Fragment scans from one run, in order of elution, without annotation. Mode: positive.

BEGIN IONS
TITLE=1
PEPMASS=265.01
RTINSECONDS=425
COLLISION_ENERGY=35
249.95 5
248.97 100
247.01 4
236.93 4
221.08 5
191.13 6
END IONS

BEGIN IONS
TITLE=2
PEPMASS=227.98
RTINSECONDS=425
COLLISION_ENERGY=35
212.21 7
211.13 10
209.90 16
200.16 6
196.16 4
191.19 8
186.97 100
184.05 9
182.20 10
165.20 4
102.04 6
94.93 4
88.16 7
END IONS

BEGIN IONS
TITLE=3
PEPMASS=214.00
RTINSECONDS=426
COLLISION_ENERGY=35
172.94 100
END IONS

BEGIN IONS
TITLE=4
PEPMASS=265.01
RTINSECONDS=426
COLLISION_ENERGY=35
250.05 5
249.02 100
247.04 7
221.03 5
191.14 3
END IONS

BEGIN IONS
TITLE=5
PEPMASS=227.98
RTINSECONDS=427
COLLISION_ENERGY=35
213.81 5
212.07 8
211.09 13
210.08 29
209.19 20
204.68 4
200.04 9
197.34 4
194.98 6
193.02 3
191.29 7
186.92 100
185.16 4
184.06 9
182.13 6
172.13 5
171.24 4
168.19 4
166.11 4
135.35 5
134.65 4
133.01 6
121.14 6
109.14 9
102.19 13
97.21 6
89.09 4
88.12 13
81.22 4
END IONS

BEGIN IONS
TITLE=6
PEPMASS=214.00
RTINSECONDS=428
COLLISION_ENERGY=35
206.18 8
196.23 4
173.03 100
102.07 8
END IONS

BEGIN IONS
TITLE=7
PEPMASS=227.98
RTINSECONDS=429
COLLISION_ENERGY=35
212.08 5
210.90 8
210.08 13
209.14 12
205.22 4
200.13 13
199.10 5
197.91 5
196.05 8
193.27 5
191.24 6
186.92 100
184.18 9
182.22 4
175.25 7
166.12 5
165.17 7
157.16 3
135.20 6
133.15 3
130.09 3
121.22 4
116.18 3
109.16 5
102.24 5
88.00 7
85.03 4
END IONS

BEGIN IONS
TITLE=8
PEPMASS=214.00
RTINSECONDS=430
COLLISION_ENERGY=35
172.93 100
END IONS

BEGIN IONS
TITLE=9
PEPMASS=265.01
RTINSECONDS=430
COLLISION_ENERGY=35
250.02 6
248.97 100
247.04 6
218.90 3
191.13 3
END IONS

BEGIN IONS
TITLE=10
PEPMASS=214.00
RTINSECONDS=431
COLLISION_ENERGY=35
172.91 100
END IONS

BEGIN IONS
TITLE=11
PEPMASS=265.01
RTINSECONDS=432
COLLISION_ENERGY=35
250.07 5
249.05 100
247.27 4
221.07 4
191.09 4
END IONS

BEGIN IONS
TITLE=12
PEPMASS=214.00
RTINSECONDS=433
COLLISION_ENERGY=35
206.20 4
172.93 100
END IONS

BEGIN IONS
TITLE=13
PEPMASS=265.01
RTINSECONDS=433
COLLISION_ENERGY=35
249.95 5
248.97 100
247.13 5
END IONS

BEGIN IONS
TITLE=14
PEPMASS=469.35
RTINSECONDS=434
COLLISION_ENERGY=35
454.85 77
453.98 100
453.14 99
452.42 11
450.67 9
447.55 4
443.11 4
442.02 6
441.30 15
438.95 10
437.33 8
433.60 5
427.89 18
425.97 4
425.16 7
424.10 35
423.22 20
412.50 8
411.16 5
399.73 4
397.22 11
395.21 17
393.35 5
380.86 9
377.12 6
368.24 6
353.10 9
342.95 4
338.03 10
331.02 4
325.06 5
322.58 4
320.33 10
309.12 11
232.07 4
224.96 5
END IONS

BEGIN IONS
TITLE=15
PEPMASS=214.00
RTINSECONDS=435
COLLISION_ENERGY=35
172.90 100
END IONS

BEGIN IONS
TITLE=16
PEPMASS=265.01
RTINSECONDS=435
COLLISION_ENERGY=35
249.98 5
249.02 100
247.03 5
END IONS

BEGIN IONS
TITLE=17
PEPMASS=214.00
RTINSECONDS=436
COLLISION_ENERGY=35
206.34 5
173.03 100
102.03 5
END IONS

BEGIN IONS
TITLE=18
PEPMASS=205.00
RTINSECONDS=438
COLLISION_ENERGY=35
203.09 5
195.05 5
192.82 7
191.05 3
190.00 12
188.99 15
186.92 13
184.08 6
179.16 19
177.08 50
176.34 8
175.14 5
173.09 13
164.06 8
163.12 18
161.02 26
159.01 100
149.15 11
134.99 7
132.97 22
115.05 6
87.11 5
END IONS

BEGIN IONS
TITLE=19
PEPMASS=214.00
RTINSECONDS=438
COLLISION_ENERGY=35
206.16 4
172.94 100
102.06 4
END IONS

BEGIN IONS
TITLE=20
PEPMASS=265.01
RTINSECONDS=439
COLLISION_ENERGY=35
250.08 4
248.96 100
247.22 5
221.01 3
END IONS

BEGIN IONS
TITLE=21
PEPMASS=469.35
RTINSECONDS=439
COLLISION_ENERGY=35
460.58 9
459.44 6
454.99 40
453.97 66
453.05 100
451.89 13
451.01 34
441.88 8
441.20 22
438.71 4
437.76 4
436.72 7
435.83 12
427.74 31
425.98 19
424.83 11
423.83 65
422.85 21
413.81 12
412.69 7
409.68 5
408.72 8
407.96 6
407.23 4
398.82 6
396.84 6
395.05 12
392.15 5
381.78 13
380.96 5
377.03 10
367.82 7
352.78 12
285.17 5
235.33 4
159.13 4
END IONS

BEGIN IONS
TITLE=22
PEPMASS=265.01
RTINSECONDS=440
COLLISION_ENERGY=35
249.98 4
248.97 100
247.09 4
END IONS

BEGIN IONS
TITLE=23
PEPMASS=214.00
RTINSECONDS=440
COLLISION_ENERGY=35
172.95 100
END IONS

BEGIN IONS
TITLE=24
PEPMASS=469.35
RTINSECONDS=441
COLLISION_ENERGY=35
459.84 4
454.91 60
453.89 100
452.92 71
451.09 19
450.05 5
442.19 7
441.43 29
440.06 15
436.88 4
432.30 6
429.03 8
427.77 28
426.86 11
425.03 11
423.85 59
423.00 10
413.80 3
411.07 11
409.80 3
409.19 6
396.15 5
394.92 8
381.76 3
379.07 9
377.26 9
371.02 6
369.08 8
363.90 7
353.03 9
337.03 6
330.38 9
326.00 4
246.87 11
230.85 5
186.08 4
END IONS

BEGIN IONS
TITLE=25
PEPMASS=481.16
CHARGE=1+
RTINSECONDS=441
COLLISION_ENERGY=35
481.02 6
465.86 7
463.05 9
457.43 9
456.39 5
454.83 4
453.87 3
445.76 3
439.88 100
438.20 6
435.66 6
434.78 8
368.54 4
340.11 4
318.81 5
303.28 6
END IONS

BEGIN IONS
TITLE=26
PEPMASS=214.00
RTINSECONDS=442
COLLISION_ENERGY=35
206.11 4
172.95 100
102.06 6
END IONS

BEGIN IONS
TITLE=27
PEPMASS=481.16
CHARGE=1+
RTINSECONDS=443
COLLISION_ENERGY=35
465.76 5
463.87 3
463.12 21
460.80 5
457.52 5
456.84 3
451.01 5
445.97 9
439.95 100
435.67 8
435.01 6
428.87 3
421.89 4
407.85 3
331.14 3
318.79 11
298.15 5
END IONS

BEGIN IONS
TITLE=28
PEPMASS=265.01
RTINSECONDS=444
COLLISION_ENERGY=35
250.06 5
248.99 100
247.03 5
END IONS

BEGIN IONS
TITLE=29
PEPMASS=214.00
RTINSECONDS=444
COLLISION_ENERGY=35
206.30 5
172.94 100
102.10 8
END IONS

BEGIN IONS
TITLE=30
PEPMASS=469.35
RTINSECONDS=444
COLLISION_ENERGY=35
460.01 9
459.39 5
455.04 36
454.15 66
453.01 100
451.22 5
450.58 20
448.90 5
445.63 5
441.50 14
439.17 4
436.88 6
433.14 4
428.59 4
427.94 13
427.11 21
425.12 12
424.00 29
422.97 28
413.05 4
412.20 15
410.57 4
409.59 7
408.79 10
380.83 6
379.94 4
376.93 10
357.93 5
357.22 5
354.10 5
352.96 5
338.80 4
335.49 4
275.25 3
272.97 3
157.16 3
END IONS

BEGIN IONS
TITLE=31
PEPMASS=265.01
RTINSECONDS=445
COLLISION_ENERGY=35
249.97 6
248.95 100
247.08 3
END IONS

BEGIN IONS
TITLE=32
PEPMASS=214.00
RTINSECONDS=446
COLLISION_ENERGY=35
206.52 6
172.98 100
158.10 4
102.08 7
END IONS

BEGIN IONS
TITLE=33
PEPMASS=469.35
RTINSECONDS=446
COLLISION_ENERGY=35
454.87 44
454.08 100
453.02 76
451.63 8
448.57 8
441.65 11
439.19 7
436.93 17
436.12 7
433.86 3
432.73 3
428.72 5
427.50 20
425.91 9
425.08 17
424.04 35
423.02 39
411.85 3
410.06 3
409.13 5
401.33 11
384.27 7
380.29 7
377.25 4
364.15 10
355.14 6
354.17 17
353.10 8
352.14 5
334.95 4
325.42 3
END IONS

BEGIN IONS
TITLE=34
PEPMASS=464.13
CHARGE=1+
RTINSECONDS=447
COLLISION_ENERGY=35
464.09 20
448.93 15
448.22 12
447.55 23
446.83 29
445.90 100
440.85 15
439.97 9
436.91 14
435.78 11
431.81 11
428.86 9
422.79 63
421.15 13
418.01 54
409.24 19
397.14 19
392.04 8
388.24 11
375.08 11
372.24 31
371.36 43
360.14 15
356.34 11
338.74 12
318.84 52
316.85 18
302.22 10
297.19 12
282.79 12
282.02 25
255.31 16
254.06 8
206.99 11
195.28 9
168.91 14
END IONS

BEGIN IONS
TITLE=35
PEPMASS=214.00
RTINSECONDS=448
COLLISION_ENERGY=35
173.02 100
102.12 6
END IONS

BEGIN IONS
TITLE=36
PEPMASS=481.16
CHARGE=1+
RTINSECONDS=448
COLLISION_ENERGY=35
480.92 4
463.16 12
457.46 5
456.64 5
453.58 5
445.84 3
439.86 100
437.27 3
435.68 7
434.73 6
223.09 4
END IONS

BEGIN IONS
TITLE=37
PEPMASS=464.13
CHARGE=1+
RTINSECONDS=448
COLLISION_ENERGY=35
449.89 9
448.90 65
446.18 100
445.40 83
443.86 18
442.86 12
440.56 15
438.77 26
437.24 25
435.56 8
433.25 11
432.45 19
431.56 15
429.33 37
428.20 30
423.07 47
420.68 17
419.88 22
419.17 22
418.02 40
404.15 16
392.00 15
390.07 9
388.00 10
377.74 12
371.93 17
363.87 9
361.41 8
347.24 10
318.90 71
296.93 29
273.26 10
224.13 25
209.15 8
195.71 22
160.23 19
END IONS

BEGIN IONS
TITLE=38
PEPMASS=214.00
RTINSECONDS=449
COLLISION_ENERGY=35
206.06 8
172.95 100
170.05 3
157.92 4
102.04 13
END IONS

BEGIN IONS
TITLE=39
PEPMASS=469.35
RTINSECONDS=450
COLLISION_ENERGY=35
460.89 11
460.10 23
455.82 10
454.96 50
453.93 100
452.88 67
451.12 10
441.77 10
439.97 5
439.16 5
436.48 17
425.91 7
424.89 12
423.91 29
423.00 34
412.98 9
408.96 5
396.77 4
395.06 8
382.28 3
381.03 13
377.92 7
371.93 6
364.69 3
357.47 5
352.84 8
347.18 3
322.30 3
311.10 4
292.96 10
END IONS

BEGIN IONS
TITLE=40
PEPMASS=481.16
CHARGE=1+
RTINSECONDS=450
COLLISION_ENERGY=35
463.15 6
457.60 14
455.77 4
454.90 4
439.93 100
436.92 8
435.80 8
434.81 7
419.83 6
367.88 4
318.83 3
223.04 5
END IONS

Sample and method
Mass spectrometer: LTQ-FT (Thermo Fisher Scientific)
This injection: a blank or control run
Data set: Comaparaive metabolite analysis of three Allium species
